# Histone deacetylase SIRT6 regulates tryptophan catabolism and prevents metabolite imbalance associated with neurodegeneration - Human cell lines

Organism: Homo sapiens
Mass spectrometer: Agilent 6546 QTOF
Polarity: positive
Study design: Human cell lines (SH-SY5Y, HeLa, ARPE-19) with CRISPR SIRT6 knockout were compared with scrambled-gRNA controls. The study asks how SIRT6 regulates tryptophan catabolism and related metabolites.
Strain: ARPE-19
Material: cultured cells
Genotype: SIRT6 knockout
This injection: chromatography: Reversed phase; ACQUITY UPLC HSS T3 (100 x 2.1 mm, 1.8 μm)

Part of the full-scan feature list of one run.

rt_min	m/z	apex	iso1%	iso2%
7.61	368.677	7.3e4	38	-
7.61	161.034	6.8e4	-	-
7.61	633.396	5.6e4	35	-
7.61	281.096	4.4e4	-	-
7.61	205.068	4.1e4	-	-
7.61	601.333	3.7e4	31	-
7.61	139.052	3.5e4	-	-
7.61	317.202	3.1e4	42	-
7.61	459.279	3.0e4	-	-
7.61	153.052	2.9e4	-	-
7.61	111.020	1.9e4	-	-
7.61	311.120	1.9e4	-	-
7.63	343.129	1.1e5	-	-
7.63	279.170	9.9e4	-	-
7.63	690.976	5.1e4	27	-
7.63	267.042	3.2e4	-	-
7.63	191.008	2.8e4	-	-
7.63	327.079	2.7e4	-	-
7.63	242.060	2.3e4	-	-
7.63	209.042	2.2e4	-	-
7.63	330.238	2.0e4	-	-
7.63	251.125	2.0e4	-	-
7.65	379.069	1.3e5	19	-
7.65	297.088	6.5e4	-	-
7.65	275.106	3.5e4	-	-
7.65	370.486	3.2e4	-	-
7.65	304.165	3.1e4	-	-
7.65	187.060	2.8e4	-	-
7.65	554.317	2.0e4	-	-
7.67	373.061	9.6e4	16	-
7.67	691.185	9.2e4	-	-
7.67	367.669	6.1e4	41	-
7.67	335.362	5.1e4	-	-
7.67	895.011	1.9e4	-	-
7.70	111.117	6.2e4	-	-
7.70	565.282	3.5e4	-	-
7.70	360.191	2.4e4	-	-
7.70	129.127	2.1e4	-	-
7.70	380.179	2.1e4	-	-
7.70	245.096	2.1e4	-	-
